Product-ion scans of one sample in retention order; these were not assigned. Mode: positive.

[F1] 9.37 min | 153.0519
++++ (60-100%): 121.052	135.049 | +++ (25-60%): 125.067 | ++ (5-25%): 107.079	111.112	136.062	139.151 | + (0-5%): 123.050

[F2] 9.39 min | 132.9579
++++ (60-100%): 88.984 | +++ (25-60%): 101.036 | ++ (5-25%): 87.079	88.074	105.093 | + (0-5%): 90.059	114.918

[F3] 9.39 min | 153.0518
++++ (60-100%): 121.083	135.113 | +++ (25-60%): 125.110 | ++ (5-25%): 93.118	111.136	139.143 | + (0-5%): 81.110	123.131

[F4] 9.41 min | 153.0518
++++ (60-100%): 121.040	135.031 | +++ (25-60%): 125.049 | ++ (5-25%): 107.097	109.108	111.060	136.031	139.032 | + (0-5%): 123.044

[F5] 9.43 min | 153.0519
++++ (60-100%): 121.047	135.067 | +++ (25-60%): 125.080 | ++ (5-25%): 107.090	111.086	136.064	139.165 | + (0-5%): 83.031	97.079	123.085

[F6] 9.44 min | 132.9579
++++ (60-100%): 89.012	101.053 | ++ (5-25%): 86.118	87.046	105.075 | + (0-5%): 90.079	115.059	119.101

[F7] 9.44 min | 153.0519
++++ (60-100%): 121.040	135.046 | +++ (25-60%): 125.086 | ++ (5-25%): 109.115	111.096	136.090	139.148 | + (0-5%): 81.063	83.104	110.064	122.066	123.069

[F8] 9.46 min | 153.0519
++++ (60-100%): 121.069	135.087 | +++ (25-60%): 125.120 | ++ (5-25%): 109.103	111.115	136.057	139.140 | + (0-5%): 83.070	97.133	110.101	123.086

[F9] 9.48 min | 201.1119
++++ (60-100%): 129.060	183.100 | +++ (25-60%): 111.113 | ++ (5-25%): 147.182	155.092	169.089 | + (0-5%): 157.043	171.018	173.067	186.130

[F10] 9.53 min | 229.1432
++++ (60-100%): 211.131 | +++ (25-60%): 129.103	147.066 | ++ (5-25%): 111.084	181.094	193.106	197.026 | + (0-5%): 83.096	141.184	185.072	187.096	201.046

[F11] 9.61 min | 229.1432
++++ (60-100%): 211.166 | +++ (25-60%): 129.102	147.070 | ++ (5-25%): 111.090	181.146	193.096	197.109 | + (0-5%): 101.100	141.119

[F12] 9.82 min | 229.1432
++++ (60-100%): 211.132 | +++ (25-60%): 129.101	147.065 | ++ (5-25%): 111.072	193.122	197.102 | + (0-5%): 141.101	183.002	185.118	186.172	187.153	201.074

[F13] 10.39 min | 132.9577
++++ (60-100%): 88.960	101.003	105.095 | ++ (5-25%): 87.073	88.089 | + (0-5%): 89.990	97.131	106.068	115.068

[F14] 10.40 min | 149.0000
++++ (60-100%): 121.051 | ++ (5-25%): 107.086	117.008	131.072

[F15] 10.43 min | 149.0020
++++ (60-100%): 121.029 | ++ (5-25%): 117.054	131.089 | + (0-5%): 93.126	105.133	118.993

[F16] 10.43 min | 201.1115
++++ (60-100%): 129.066	183.104 | +++ (25-60%): 111.080 | ++ (5-25%): 147.053	159.092	169.072	173.107 | + (0-5%): 145.099	155.079	157.105	165.075	174.158	184.134

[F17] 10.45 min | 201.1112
++++ (60-100%): 129.085	183.104 | ++ (5-25%): 111.073	169.008	173.099 | + (0-5%): 101.102	145.126	147.126	155.061	157.069	158.189	159.183	184.218

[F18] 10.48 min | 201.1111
++++ (60-100%): 129.049	183.093 | +++ (25-60%): 111.059 | ++ (5-25%): 147.061	173.093 | + (0-5%): 101.082	145.189	157.134	159.146	165.203	169.109

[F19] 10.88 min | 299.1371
++++ (60-100%): 271.227 | +++ (25-60%): 240.185	284.186 | ++ (5-25%): 198.086	211.161	212.140	225.145	226.167	227.159	238.204	239.183	253.206	254.196	255.228	256.220	257.208	272.224	281.241	282.183 | + (0-5%): 241.182	267.222	269.227

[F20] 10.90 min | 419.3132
++++ (60-100%): 275.110 | +++ (25-60%): 127.130	293.153 | ++ (5-25%): 148.994	266.241	387.267	391.245	401.300	402.277	404.303 | + (0-5%): 167.003	251.246	298.190	344.378	359.397	373.386	375.230	376.362	389.343	392.338	400.471	410.449

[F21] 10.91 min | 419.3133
++++ (60-100%): 275.120 | +++ (25-60%): 127.147	293.234	401.315 | ++ (5-25%): 149.019	266.178	387.306	391.272	404.295 | + (0-5%): 167.060	208.211	251.181	292.345	320.055	373.288	374.243	375.304	376.327	383.450	400.449	402.286	403.314

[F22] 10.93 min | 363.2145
++++ (60-100%): 327.291 | +++ (25-60%): 267.256	309.272	345.324 | ++ (5-25%): 121.108	223.154	225.173	241.199	249.207	251.247	269.257	279.200	281.260	285.349	291.275	297.267	299.261	315.313 | + (0-5%): 201.129	243.228	263.253	273.229

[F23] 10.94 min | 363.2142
++++ (60-100%): 309.323	327.308 | +++ (25-60%): 267.274	345.333 | ++ (5-25%): 121.118	223.191	225.200	241.223	249.235	251.222	269.287	279.279	281.267	285.299	291.293	297.325	299.295	315.331 | + (0-5%): 147.163	209.186	239.226	263.247

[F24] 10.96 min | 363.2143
++++ (60-100%): 309.282	327.298	345.259 | ++ (5-25%): 121.096	147.098	209.146	223.162	241.226	249.219	251.218	263.200	267.247	269.237	279.243	281.219	285.256	291.231	297.255	299.247	315.266	335.260 | + (0-5%): 225.243

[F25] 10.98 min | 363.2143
++++ (60-100%): 309.309	327.327	345.357 | +++ (25-60%): 267.301 | ++ (5-25%): 121.159	223.223	241.250	249.289	251.268	269.279	279.303	281.302	285.283	291.305	297.313	299.343	315.332	335.257 | + (0-5%): 225.246	239.236	263.289	328.044

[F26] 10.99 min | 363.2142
++++ (60-100%): 309.301	327.332	345.314 | +++ (25-60%): 267.294 | ++ (5-25%): 121.136	223.201	241.210	251.219	269.281	279.323	281.268	285.273	291.289	297.326	299.319	315.309	335.275 | + (0-5%): 147.164	209.164	239.244	253.269	263.296

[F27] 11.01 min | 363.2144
++++ (60-100%): 309.269	327.288	345.304 | +++ (25-60%): 267.260 | ++ (5-25%): 121.074	223.186	241.200	249.253	251.238	269.259	279.268	281.287	285.278	291.250	297.278	299.268	315.318 | + (0-5%): 147.106	201.088	225.182	263.250	335.271

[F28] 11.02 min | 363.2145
++++ (60-100%): 309.336	327.351	345.358 | +++ (25-60%): 267.293 | ++ (5-25%): 121.129	223.247	241.253	251.262	263.332	269.304	279.285	281.287	285.312	291.299	297.314	299.322	315.333 | + (0-5%): 171.149	209.172	225.238	243.238	335.317

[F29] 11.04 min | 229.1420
++++ (60-100%): 211.200 | +++ (25-60%): 129.103	147.110 | ++ (5-25%): 141.153	176.174	187.206	193.123	194.242	197.164	201.240 | + (0-5%): 117.028	155.177	173.139	183.169	185.177	199.126	214.168

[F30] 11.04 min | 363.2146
++++ (60-100%): 309.298	327.296	345.330 | +++ (25-60%): 267.256 | ++ (5-25%): 121.113	223.238	241.207	249.227	251.247	269.277	279.248	281.267	285.277	291.261	297.306	299.327	315.265 | + (0-5%): 225.172	239.232	263.329	273.276	327.984

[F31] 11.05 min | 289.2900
++++ (60-100%): 107.111 | ++ (5-25%): 102.133 | + (0-5%): 203.235	232.283	257.117

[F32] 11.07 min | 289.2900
++++ (60-100%): 106.129 | ++ (5-25%): 107.089 | + (0-5%): 89.118	102.139

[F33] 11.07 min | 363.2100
++++ (60-100%): 309.283	327.271	345.292 | +++ (25-60%): 267.247 | ++ (5-25%): 121.108	223.147	225.196	241.233	249.242	251.204	263.265	269.255	279.257	281.255	285.268	291.250	297.245	299.282	315.285	327.905 | + (0-5%): 209.159	239.202

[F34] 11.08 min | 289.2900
++++ (60-100%): 88.118 | ++ (5-25%): 107.123

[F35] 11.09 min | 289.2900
++++ (60-100%): 203.972 | +++ (25-60%): 188.231	202.956	260.735	261.785	272.173 | ++ (5-25%): 87.081	113.092	134.160	176.016	201.209	225.272	231.268	247.181	257.157	273.281

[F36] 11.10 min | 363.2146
++++ (60-100%): 309.311	327.268	345.279 | +++ (25-60%): 267.274 | ++ (5-25%): 121.090	209.149	223.173	225.155	241.206	249.230	251.242	263.245	269.252	279.294	281.256	291.286	297.281	299.314	315.237 | + (0-5%): 243.239	285.262	327.917

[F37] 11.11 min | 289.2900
++++ (60-100%): 107.139 | ++ (5-25%): 227.261 | + (0-5%): 84.110	104.130	203.131	204.052	243.245	256.982	261.173

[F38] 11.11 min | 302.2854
++++ (60-100%): 201.165	285.245 | +++ (25-60%): 132.087	202.141 | ++ (5-25%): 104.080	131.104	155.203	173.157	183.151	228.230	246.269 | + (0-5%): 103.091	115.095	129.113	141.108	150.153	158.159	159.107	176.209	207.167	219.140	220.190

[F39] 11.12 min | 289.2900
++++ (60-100%): 106.147	270.338 | ++ (5-25%): 88.120	107.112	271.336

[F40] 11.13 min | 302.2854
++++ (60-100%): 201.185	285.242 | +++ (25-60%): 132.136	202.166 | ++ (5-25%): 104.122	131.089	155.176	173.153	183.182	228.262	246.267 | + (0-5%): 90.057	99.136	103.139	115.090	158.170	159.208	176.172	219.193	220.218

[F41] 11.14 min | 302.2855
++++ (60-100%): 201.178 | +++ (25-60%): 132.129	202.162	285.271 | ++ (5-25%): 103.130	104.113	131.129	158.168	173.158	176.178	183.175	228.248	246.294 | + (0-5%): 90.067	115.116	141.158	150.118	155.145	159.111	207.177	219.151	220.208

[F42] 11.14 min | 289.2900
++++ (60-100%): 270.371 | +++ (25-60%): 106.125 | ++ (5-25%): 88.136	102.172	244.341	271.362 | + (0-5%): 107.115

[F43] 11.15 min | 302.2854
++++ (60-100%): 132.128	201.176 | +++ (25-60%): 202.180	285.200 | ++ (5-25%): 103.093	104.091	131.144	150.161	158.171	173.155	176.193	183.182	228.278	246.267 | + (0-5%): 90.102	115.113	116.124	129.090	141.170	155.141	159.161	219.260

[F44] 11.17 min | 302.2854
++++ (60-100%): 132.077	201.178 | +++ (25-60%): 104.071	202.150	285.237 | ++ (5-25%): 103.077	131.107	150.104	158.132	173.150	176.140	183.148	228.234	246.248 | + (0-5%): 115.100	129.133	141.167	155.145	159.105	170.166	219.163	220.216

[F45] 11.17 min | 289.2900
++++ (60-100%): 270.377 | +++ (25-60%): 106.147 | ++ (5-25%): 88.142	102.157	244.339	271.361 | + (0-5%): 107.127

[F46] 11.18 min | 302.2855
++++ (60-100%): 132.114	201.140 | +++ (25-60%): 104.094	202.170	285.239 | ++ (5-25%): 103.107	131.114	150.099	158.132	173.202	176.171	183.149	246.300 | + (0-5%): 90.055	115.098	129.092	155.204	157.163	159.143	219.223	220.189	284.288

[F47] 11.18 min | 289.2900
++++ (60-100%): 106.135 | +++ (25-60%): 271.336 | ++ (5-25%): 102.130	107.109 | + (0-5%): 89.115	226.252

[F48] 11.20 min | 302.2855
++++ (60-100%): 132.070	201.130 | +++ (25-60%): 104.085	202.131	285.272 | ++ (5-25%): 103.075	131.093	150.081	158.144	173.156	176.173	183.137	228.287	246.277 | + (0-5%): 115.087	116.135	129.085	155.131	159.151	170.192	219.267

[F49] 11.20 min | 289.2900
++++ (60-100%): 107.140 | ++ (5-25%): 189.144	202.177	257.151 | + (0-5%): 137.172	145.155	188.195	201.216	203.094	213.940	229.084	241.260

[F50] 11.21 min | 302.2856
++++ (60-100%): 132.092	201.173 | +++ (25-60%): 104.109	202.171	285.290 | ++ (5-25%): 103.098	131.133	150.156	158.156	173.130	176.173	183.162	228.236	246.270 | + (0-5%): 90.080	115.073	141.132	159.083	219.193	220.261	258.299	284.330

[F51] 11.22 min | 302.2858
++++ (60-100%): 132.119	201.176 | +++ (25-60%): 104.116	202.168	285.305 | ++ (5-25%): 103.108	131.128	150.110	155.155	158.142	173.129	176.153	183.162	228.269	246.275 | + (0-5%): 90.117	115.086	157.142	159.205	170.196	219.141	220.192

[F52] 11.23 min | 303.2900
++++ (60-100%): 132.129	201.178 | +++ (25-60%): 104.144	202.161 | ++ (5-25%): 131.161	133.119	150.118	158.182	159.177	173.180	176.175	183.184	203.143	228.250	246.280 | + (0-5%): 90.121	105.138	155.133	184.153	219.164	220.187	247.259

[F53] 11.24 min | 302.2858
++++ (60-100%): 132.106	201.176 | +++ (25-60%): 104.096	202.161 | ++ (5-25%): 103.117	131.138	150.108	158.142	173.184	183.165	228.250	246.283	285.274 | + (0-5%): 115.104	116.149	129.108	141.109	155.110	159.126	219.157	220.226	284.246

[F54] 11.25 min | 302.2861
++++ (60-100%): 132.090	201.147 | +++ (25-60%): 104.129	202.141 | ++ (5-25%): 103.117	131.131	150.089	155.169	158.177	173.164	176.140	183.148	228.272	246.272	285.296 | + (0-5%): 115.094	116.141	141.155	159.159	219.207	220.274	258.273

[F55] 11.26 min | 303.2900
++++ (60-100%): 132.122	201.186 | +++ (25-60%): 104.124	131.165	202.134 | ++ (5-25%): 103.141	133.093	150.102	158.151	173.164	176.146	183.156	203.143	228.223	246.264 | + (0-5%): 105.138	141.122	155.147	159.125	170.164	184.162	220.190

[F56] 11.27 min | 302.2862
++++ (60-100%): 132.123	201.196 | +++ (25-60%): 104.117	202.184 | ++ (5-25%): 103.132	131.165	150.136	158.178	173.166	176.186	183.171	228.289	246.284	285.292 | + (0-5%): 90.076	129.139	141.104	155.151	159.152	219.179	220.217	284.349

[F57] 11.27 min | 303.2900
++++ (60-100%): 132.138	201.160 | +++ (25-60%): 104.142	202.155 | ++ (5-25%): 133.088	150.132	158.161	173.148	176.161	183.191	228.244	246.274 | + (0-5%): 90.117	105.129	115.135	155.162	159.151	184.187	203.166	219.112	220.186	258.317

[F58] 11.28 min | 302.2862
++++ (60-100%): 132.084	201.137 | +++ (25-60%): 104.084	202.151 | ++ (5-25%): 103.096	131.121	150.091	155.129	158.138	173.131	176.143	183.145	228.211	246.268	285.256 | + (0-5%): 90.068	115.071	116.152	141.166	159.130	219.091	220.151

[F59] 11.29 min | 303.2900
++++ (60-100%): 132.135	201.160 | +++ (25-60%): 104.129	131.165	202.140 | ++ (5-25%): 133.100	150.132	158.175	173.169	176.170	183.156	228.237	246.293 | + (0-5%): 105.134	115.130	141.148	155.142	159.132	170.200	184.171	203.160	220.185

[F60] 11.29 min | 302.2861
++++ (60-100%): 132.125	201.167 | +++ (25-60%): 104.111	131.126	202.179 | ++ (5-25%): 103.115	150.116	155.129	158.181	173.157	176.171	183.161	228.252	246.251	285.239 | + (0-5%): 90.102	115.135	116.151	129.121	141.126	159.158	220.206

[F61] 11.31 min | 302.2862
++++ (60-100%): 132.096	201.129 | +++ (25-60%): 104.082	131.094	202.111 | ++ (5-25%): 103.105	150.059	158.116	173.122	176.112	183.146	228.246	246.310 | + (0-5%): 90.064	115.108	116.099	141.099	155.195	170.215	219.222	220.164	285.213

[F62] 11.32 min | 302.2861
++++ (60-100%): 132.091	201.138 | +++ (25-60%): 104.088	131.094	202.125 | ++ (5-25%): 103.114	150.069	158.137	173.124	176.124	183.126	228.178	246.244 | + (0-5%): 90.118	116.103	122.138	141.128	155.078	159.103	170.153	219.078	220.183

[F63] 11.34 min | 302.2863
++++ (60-100%): 132.129	201.169 | +++ (25-60%): 104.106	131.101	202.160 | ++ (5-25%): 103.137	158.158	173.143	176.180	183.166	228.286	246.301 | + (0-5%): 90.035	115.070	130.146	141.130	155.147	170.220	214.199	219.179	258.266	285.354

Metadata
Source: Homo sapiens
Mass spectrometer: LTQ Orbitrap Velos (Thermo Scientific)
Study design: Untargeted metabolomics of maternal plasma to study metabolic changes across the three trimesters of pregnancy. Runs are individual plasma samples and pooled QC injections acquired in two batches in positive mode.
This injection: material: maternal plasma
Project: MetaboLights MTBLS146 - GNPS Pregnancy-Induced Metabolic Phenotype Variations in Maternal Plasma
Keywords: Homo sapiens
